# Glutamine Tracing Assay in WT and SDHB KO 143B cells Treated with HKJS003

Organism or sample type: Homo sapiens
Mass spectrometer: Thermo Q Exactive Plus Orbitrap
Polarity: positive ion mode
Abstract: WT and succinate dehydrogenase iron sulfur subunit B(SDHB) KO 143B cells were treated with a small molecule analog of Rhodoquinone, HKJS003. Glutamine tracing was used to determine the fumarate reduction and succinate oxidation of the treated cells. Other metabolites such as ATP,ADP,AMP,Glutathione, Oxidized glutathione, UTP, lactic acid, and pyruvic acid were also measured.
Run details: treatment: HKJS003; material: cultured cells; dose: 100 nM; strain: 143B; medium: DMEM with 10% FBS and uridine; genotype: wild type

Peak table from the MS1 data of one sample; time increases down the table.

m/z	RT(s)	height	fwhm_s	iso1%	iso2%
141.066	460	3.2e4	7	-	-
136.079	462	1.2e5	16	-	-
182.033	462	1.2e5	30	-	-
211.109	462	1.0e5	22	-	-
271.146	462	9.9e4	16	-	-
429.208	462	5.8e4	23	-	-
149.096	462	4.1e4	30	-	-
107.071	462	3.0e4	14	-	-
213.123	462	2.9e4	7	-	-
191.103	463	9.8e4	12	-	-
284.197	463	8.4e4	13	-	-
141.007	463	7.0e4	30	-	-
311.139	465	2.7e5	9	-	-
180.003	465	1.3e5	14	-	-
221.988	465	8.4e4	9	-	-
349.118	465	8.1e4	13	-	-
304.100	465	8.0e4	9	-	-
209.154	465	5.3e4	122	-	-
330.929	465	4.9e4	12	-	-
89.060	465	4.8e4	65	-	-
227.100	465	4.4e4	6	-	-
159.100	465	4.3e4	49	-	-
144.175	465	3.6e4	29	-	-
212.212	465	3.5e4	27	-	-
148.043	466	4.1e5	7	-	-
283.075	466	2.0e5	13	-	-
424.115	466	1.7e5	11	-	-
274.187	466	1.6e5	13	-	-
205.118	466	8.2e4	12	-	-
388.342	466	8.1e4	100	-	-
187.108	466	7.2e4	10	-	-
288.153	466	7.1e4	14	-	-
233.091	466	6.0e4	6	-	-
174.088	466	5.9e4	10	-	-
199.133	466	5.8e4	14	-	-
299.052	466	5.3e4	10	-	-
152.107	466	4.7e4	51	-	-
220.118	466	4.3e4	26	-	-
168.978	466	4.1e4	16	-	-
406.132	468	3.8e5	14	-	-
252.144	468	3.3e5	13	-	-
177.069	468	3.1e5	10	-	-
402.133	468	2.0e5	11	-	-
332.095	468	1.8e5	11	-	-
310.113	468	1.7e5	13	-	-
305.070	468	1.6e5	13	-	-
354.134	468	1.1e5	12	-	-
193.095	468	9.2e4	13	-	-
292.103	468	8.7e4	14	-	-
216.065	468	8.7e4	10	-	-
281.030	468	8.0e4	7	-	-
165.051	468	7.6e4	7	-	-
216.981	468	7.4e4	17	-	-
196.073	468	7.1e4	20	-	-
199.057	468	7.1e4	11	-	-
215.068	468	6.8e4	6	-	-
422.106	468	6.5e4	9	-	-
428.276	468	6.4e4	11	-	-
162.076	468	6.2e4	23	-	-
399.250	468	5.8e4	17	-	-
354.077	468	5.8e4	6	-	-
142.134	468	5.3e4	49	-	-
239.049	468	5.2e4	9	-	-
212.064	468	5.2e4	10	-	-
115.095	468	4.7e4	14	-	-
610.185	468	4.2e4	56	-	-
74.101	468	4.1e4	33	-	-
160.097	468	3.9e4	14	-	-
160.133	468	3.9e4	10	-	-
168.139	468	3.6e4	22	-	-
142.048	469	3.7e5	11	-	-
106.087	469	3.0e5	16	-	-
229.118	469	2.6e5	17	-	-
198.043	469	2.2e5	14	-	-
244.079	469	1.8e5	10	-	-
261.093	469	1.5e5	10	-	-
385.004	469	1.3e5	11	-	-
230.045	469	1.1e5	10	-	-
89.108	469	1.0e5	17	-	-
441.157	469	7.8e4	13	-	-
416.097	469	6.9e4	9	-	-
317.193	469	6.6e4	9	-	-
130.050	469	6.2e4	27	-	-
355.131	469	5.5e4	14	-	-
318.023	469	4.8e4	9	-	-
194.102	470	4.5e5	14	9	-
161.092	470	2.9e5	11	-	-
146.081	470	2.9e5	19	-	-
246.181	470	2.4e5	10	-	-
414.102	470	2.1e5	9	-	-
251.017	470	1.9e5	10	-	-
390.105	470	1.9e5	9	-	-
139.018	470	1.8e5	19	-	-
407.076	470	1.7e5	9	-	-
330.097	470	1.6e5	9	-	-
338.182	470	1.6e5	13	-	-
194.085	470	1.5e5	42	-	-
317.025	470	1.5e5	11	-	-
143.082	470	1.4e5	10	-	-
139.988	470	1.3e5	14	-	-
